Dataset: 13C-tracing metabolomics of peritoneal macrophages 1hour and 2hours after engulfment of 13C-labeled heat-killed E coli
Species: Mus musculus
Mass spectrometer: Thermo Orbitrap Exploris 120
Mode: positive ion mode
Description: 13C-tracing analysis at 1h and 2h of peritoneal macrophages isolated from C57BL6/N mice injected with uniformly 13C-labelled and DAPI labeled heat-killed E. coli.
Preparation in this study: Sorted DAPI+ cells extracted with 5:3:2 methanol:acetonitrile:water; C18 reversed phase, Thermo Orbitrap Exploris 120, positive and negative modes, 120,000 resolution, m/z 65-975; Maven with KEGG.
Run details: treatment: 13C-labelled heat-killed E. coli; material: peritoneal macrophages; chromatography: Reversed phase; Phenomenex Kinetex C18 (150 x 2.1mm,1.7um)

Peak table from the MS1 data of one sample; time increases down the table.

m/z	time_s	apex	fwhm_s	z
80.504	135	8.6e5	7	-
700.573	135	7.0e5	5	-
593.442	135	5.2e5	4	2
80.615	135	3.9e5	16	-
762.601	135	2.2e5	42	-
812.673	135	2.0e5	20	-
399.358	135	1.2e5	2	-
389.229	135	7.1e4	15	-
725.489	135	6.0e4	14	-
421.340	135	5.9e4	2	-
732.495	135	5.7e4	24	-
751.989	135	5.1e4	7	-
400.765	135	3.9e4	3	-
90.410	135	3.9e4	21	-
722.555	136	6.6e5	6	1
72.081	136	1.3e5	3	-
706.497	136	1.3e5	12	1
233.151	136	9.1e4	4	-
169.108	136	8.0e4	2	-
682.562	136	6.1e4	4	-
129.102	136	5.8e4	4	-
249.182	136	5.6e4	6	-
235.166	136	5.5e4	4	-
156.077	136	5.4e4	4	-
399.348	136	5.2e4	6	-
840.589	136	4.7e4	22	-
171.124	136	4.6e4	2	-
725.498	136	4.5e4	4	-
101.071	136	1.0e6	1	-
111.092	136	8.0e5	2	-
112.087	136	7.4e5	2	-
153.114	136	7.1e5	2	1
140.082	136	6.2e5	3	-
101.035	136	5.3e5	3	-
122.071	136	4.7e5	1	-
167.129	136	4.7e5	1	-
151.098	136	3.9e5	2	-
155.129	136	3.8e5	2	-
138.103	136	3.4e5	3	-
99.092	136	3.1e5	2	-
149.082	136	2.9e5	1	-
136.087	136	2.9e5	4	-
115.050	136	2.8e5	2	-
113.107	136	2.8e5	2	-
352.291	136	2.6e5	24	-
152.118	136	2.5e5	2	-
194.140	136	2.1e5	4	-
98.072	136	2.0e5	2	-
595.920	136	2.0e5	4	2
161.082	136	1.9e5	2	-
103.087	136	1.9e5	1	-
181.145	136	1.9e5	2	-
179.129	136	1.8e5	2	-
101.108	136	1.6e5	3	-
154.134	136	1.6e5	4	-
125.071	136	1.5e5	2	-
206.140	136	1.5e5	3	-
180.124	136	1.5e5	4	-
208.156	136	1.4e5	4	-
167.093	136	1.4e5	1	-
137.082	136	1.3e5	2	-
196.156	136	1.2e5	4	-
119.082	136	8.9e4	5	-
311.164	136	8.8e4	3	-
130.134	136	8.5e4	4	-
130.098	136	8.0e4	4	-
181.108	136	7.9e4	2	-
183.124	136	7.8e4	4	-
156.113	136	7.2e4	3	-
100.063	136	7.0e4	6	-
222.171	136	6.8e4	6	-
96.056	136	6.7e4	4	-
165.077	136	6.4e4	3	-
168.113	136	6.3e4	10	-
189.113	136	6.2e4	2	-
158.092	136	5.5e4	5	-
408.351	136	5.5e4	5	-
200.093	136	5.4e4	4	-
793.528	136	5.2e4	2	-
181.133	136	5.1e4	19	-
749.519	136	4.9e4	10	-
834.655	136	4.4e4	5	-
838.632	136	4.1e4	10	-
389.727	136	4.7e5	14	-
701.577	136	2.4e5	5	1
625.335	136	1.6e5	6	1
76.039	136	1.6e5	2	-
88.076	136	1.4e5	18	-
407.183	136	1.3e5	2	-
416.373	136	1.3e5	3	-
272.222	136	9.6e4	2	-
406.338	136	8.1e4	25	-
333.146	136	6.1e4	2	-
596.923	136	5.9e4	4	-
86.060	136	4.9e4	5	-
770.498	136	4.8e4	19	-
197.154	136	1.3e5	2	-
816.705	136	9.7e4	22	-
319.224	136	6.3e4	17	-
114.017	136	4.7e4	3	-
153.139	137	1.1e6	12	-
209.154	137	1.5e5	2	-
751.488	137	5.2e4	6	-
271.227	137	5.1e4	2	-
211.169	137	4.6e4	2	-
467.102	137	3.9e4	1	-
414.228	137	7.7e4	2	-
338.290	137	1.4e5	2	-
343.245	137	1.1e5	2	-
294.264	137	9.6e4	2	-
200.201	137	8.0e4	2	-
321.264	137	7.9e4	2	-
382.316	137	6.6e4	2	-
180.990	137	4.1e4	14	-
243.136	137	2.4e5	2	-
574.409	137	1.5e5	3	-
277.237	137	1.0e5	2	-
571.429	138	6.3e5	3	2
267.172	138	4.7e5	2	1
620.380	138	1.7e5	6	1
299.219	138	1.3e5	2	-
289.154	138	8.0e4	2	-
623.320	138	5.2e4	5	-
765.525	138	3.9e4	5	-
219.195	138	9.3e4	2	-
112.520	138	8.9e4	8	-
110.071	138	9.9e5	1	-
97.076	138	8.2e5	1	-
235.169	138	2.6e5	2	1
573.907	138	2.5e5	3	1
169.145	138	2.2e5	3	-
142.098	138	1.8e5	1	-
154.097	138	8.9e4	6	-
117.066	138	7.5e4	2	-
139.123	138	6.8e4	3	-
570.356	138	5.6e4	4	-
520.340	138	5.4e4	4	-
321.242	138	5.0e4	2	-
74.060	138	1.8e5	2	-
129.066	138	1.8e5	1	-
769.495	138	1.5e5	28	-
115.087	138	1.3e5	2	-
249.185	138	7.4e4	1	-
824.653	138	7.0e4	21	-
129.102	138	5.3e4	2	-
204.138	139	8.6e4	1	-
855.571	139	7.5e4	19	1
834.655	139	4.2e4	1	-
685.436	139	6.3e5	22	1
753.563	139	2.3e5	25	-
833.588	139	2.2e5	26	-
709.515	139	2.2e5	17	-
163.991	139	5.1e4	8	-
775.544	139	4.9e4	17	-
385.333	139	4.5e4	4	-
162.104	139	2.0e5	1	-
335.219	139	6.3e4	4	-
554.372	139	4.2e4	2	-
549.416	140	7.1e5	4	2
365.136	140	2.7e5	2	1
114.017	140	5.9e4	2	-
209.154	140	1.1e5	2	-
692.523	140	6.8e4	33	-
609.340	140	6.3e4	1	-
163.075	140	6.1e4	2	-
480.309	140	4.9e4	3	-
718.539	140	1.4e5	36	-
145.122	140	1.0e5	1	-
334.295	140	4.2e4	1	-
421.233	140	9.0e5	2	1
551.894	140	2.4e5	3	2
797.589	140	1.6e5	38	-
311.219	140	1.6e5	2	-
289.237	140	1.6e5	2	-
444.309	140	1.4e5	2	-
778.575	140	8.6e4	43	-
454.293	140	6.2e4	3	-
221.153	141	1.2e5	1	-
616.463	141	5.3e4	2	-
837.679	141	4.7e4	8	-
163.098	141	4.9e5	4	-
179.093	141	2.0e5	2	-
161.082	141	1.8e5	2	-
95.061	141	1.7e5	2	-
731.542	141	1.5e5	24	-
166.134	141	1.0e5	5	-
175.098	141	9.9e4	8	-
160.074	141	8.6e4	2	-
85.040	141	7.8e4	6	-
176.106	141	7.6e4	2	-
182.140	141	7.4e4	10	-
148.087	141	7.1e4	14	-
210.171	141	7.1e4	8	-
235.166	141	6.9e4	6	-
684.203	141	4.7e4	23	-
406.840	141	4.4e4	12	-
119.086	141	4.0e4	3	-
177.077	141	4.7e4	3	-
454.389	141	4.2e4	3	-
532.358	141	4.1e4	4	-
361.235	141	4.6e4	1	-
400.306	141	4.4e4	1	-
529.881	142	2.8e5	4	2
527.403	142	6.3e5	3	2
484.385	142	2.2e5	2	1
402.735	142	1.4e5	13	-
86.097	142	5.2e4	7	-
83.506	142	1.3e5	20	-
358.368	142	6.6e4	6	-
510.392	142	3.9e4	14	-
279.159	143	4.5e5	2	1
768.492	143	3.5e5	29	-
796.586	143	2.9e5	39	-
83.394	143	2.7e5	21	-
440.358	143	2.7e5	2	1
149.023	143	1.7e5	2	-
445.314	143	9.3e4	2	-
139.098	143	8.8e4	4	-
127.106	143	6.7e4	6	-
119.082	143	6.5e4	5	-
156.077	143	4.5e4	14	-
399.349	143	4.5e4	7	-
730.539	143	3.2e5	29	-
396.332	143	2.9e5	2	1
401.287	143	2.0e5	1	-
403.735	143	6.9e4	13	-
219.135	143	6.3e4	6	-
87.055	143	5.2e4	6	-
206.166	143	4.8e4	2	-
834.654	143	4.2e4	2	-
313.235	143	4.7e5	2	1
308.280	143	4.1e5	2	1
352.306	143	3.6e5	2	1
291.253	143	2.8e5	2	1
357.261	143	2.7e5	2	-
731.492	143	1.4e5	16	-
335.279	143	1.2e5	2	-
339.208	143	6.1e4	1	-
336.311	143	4.2e4	2	-
351.283	143	4.1e4	7	-
836.479	143	7.1e4	15	-
200.093	143	5.8e4	14	-
124.051	143	5.4e4	4	-
192.138	143	4.4e4	7	-
172.115	143	4.0e4	6	-
269.209	144	6.3e4	2	-
218.140	144	4.0e4	1	-
505.390	144	5.8e5	3	2
321.167	144	8.1e4	1	-
139.123	144	6.5e4	23	-
158.092	144	5.2e4	5	-
342.780	144	4.5e4	5	-
399.764	144	4.2e4	3	-
100.087	144	4.2e4	4	-
773.529	144	5.1e5	21	-
507.868	144	2.5e5	3	2
76.039	144	1.3e5	5	-
724.494	144	4.9e4	10	-
105.043	144	4.2e4	3	-
338.342	144	9.1e5	3	1
70.048	144	5.3e4	20	-
171.160	145	4.9e4	13	-
249.182	145	4.7e4	10	-
126.103	145	1.0e6	1	-
128.118	145	9.5e5	1	-
87.092	145	9.3e5	1	-
97.076	145	7.8e5	1	-
101.071	145	7.7e5	1	-
111.092	145	6.8e5	1	1
112.087	145	6.5e5	1	-
140.082	145	4.7e5	2	-
99.092	145	3.4e5	2	-
138.103	145	3.2e5	4	-
140.118	145	2.8e5	4	-
113.107	145	2.7e5	2	-
114.103	145	2.4e5	2	-
136.087	145	2.3e5	2	-
98.072	145	1.7e5	3	-
125.107	145	1.5e5	5	-
150.103	145	1.5e5	1	-
103.087	145	1.4e5	2	-
142.134	145	1.0e5	4	-
195.160	145	8.5e4	24	-
183.160	145	7.0e4	18	-
247.167	145	6.7e4	18	-
96.056	145	6.7e4	14	-
127.123	145	5.8e4	7	-
168.150	145	4.6e4	9	-
101.035	145	5.1e5	3	-
107.061	145	1.4e5	3	-
854.568	145	1.3e5	18	-
121.064	145	7.6e4	7	-
135.067	145	4.3e4	2	-
80.037	146	1.5e5	24	-
360.363	146	7.6e4	4	-
564.296	146	5.2e4	1	-
204.175	146	4.2e4	7	-
483.377	146	3.2e5	3	2
110.522	146	1.7e5	6	-
299.258	146	5.2e4	3	-
712.500	146	4.3e4	2	-
161.082	146	2.3e5	5	-
485.854	146	2.0e5	3	2
204.124	146	1.1e5	5	-
559.518	146	7.9e4	10	-
722.507	146	5.6e4	2	-
217.120	146	5.5e4	5	-
178.134	146	4.9e4	10	-
180.149	146	4.4e4	5	-
767.541	146	4.0e4	12	-
205.145	146	4.0e4	6	-
678.479	146	5.8e4	2	-
634.453	147	8.6e4	2	-
717.455	147	5.1e4	2	-
724.570	147	4.2e4	2	-
438.298	147	1.9e5	5	-
97.076	147	6.9e5	4	-
774.534	147	1.4e5	21	-
590.427	147	1.0e5	2	1
463.841	147	7.7e4	3	-
110.071	148	9.3e5	2	-
101.071	148	7.8e5	4	-
101.035	148	5.1e5	1	-
99.092	148	2.6e5	4	-
76.039	148	1.2e5	2	-
546.401	148	1.1e5	2	-
753.525	148	7.3e4	15	-
117.066	148	5.8e4	3	-
87.055	148	5.7e4	3	-
229.120	148	4.0e4	9	-
284.331	148	3.3e5	10	-
726.560	148	2.3e5	37	-
112.520	148	9.5e4	5	-
798.592	148	5.6e4	30	-
85.837	148	4.6e4	17	-
795.511	148	1.4e5	22	-
502.374	148	1.0e5	2	1
904.694	148	8.1e4	2	1
537.536	148	5.8e4	13	-
439.301	148	4.7e4	3	-
752.520	148	1.2e5	18	-
414.321	148	6.3e4	2	-
507.272	149	4.9e5	2	1
502.317	149	3.7e5	2	1
530.348	149	1.5e5	2	1
485.290	149	1.4e5	1	1
458.348	149	9.0e4	2	-
144.113	149	5.5e4	8	-
419.277	149	5.2e4	2	-
115.123	149	4.8e4	3	-
134.071	149	4.7e4	7	-
147.067	149	4.0e4	4	-
208.119	149	4.0e4	8	-
285.334	149	7.6e4	9	-
190.135	149	1.7e5	2	-
119.082	149	7.5e4	3	-
112.095	149	4.2e4	4	-
743.576	150	5.6e4	17	-
383.101	150	5.3e4	3	-
172.115	150	5.2e4	3	-
87.092	150	9.7e5	4	-
128.118	150	9.4e5	4	-
337.144	150	1.2e5	2	-
70.065	150	1.1e5	4	-
371.277	150	5.3e4	2	-
108.056	150	5.2e4	7	-
197.103	150	4.2e4	5	-
327.251	150	1.8e5	2	1
322.295	150	1.2e5	2	-
359.126	150	6.3e4	2	-
860.667	150	5.9e4	3	-
366.321	150	5.2e4	2	-
608.505	150	5.0e4	8	-
794.508	150	2.5e5	19	-
463.131	150	2.0e5	2	1
485.113	150	1.5e5	2	-
480.157	150	1.2e5	2	-
305.269	150	1.1e5	2	-
445.120	150	7.9e4	2	-
371.101	150	5.2e4	2	-
464.314	151	8.1e4	5	-
719.543	151	7.1e4	35	-
385.379	151	1.2e5	9	1
283.224	151	1.2e5	2	-
140.082	151	4.7e5	4	-
122.071	151	3.6e5	4	-
123.079	151	3.3e5	2	-
96.068	151	8.7e4	2	-
97.076	151	1.0e6	1	-
136.087	151	3.2e5	4	-
125.090	151	1.7e5	1	-
109.076	151	1.6e5	4	-
84.063	151	7.5e4	2	-
580.416	151	7.0e4	4	-
121.064	151	6.4e4	3	-
602.429	151	5.5e4	5	2
180.149	151	5.2e4	14	-
862.495	152	5.0e4	16	-
837.678	152	4.5e4	20	-
361.177	152	4.0e4	1	-
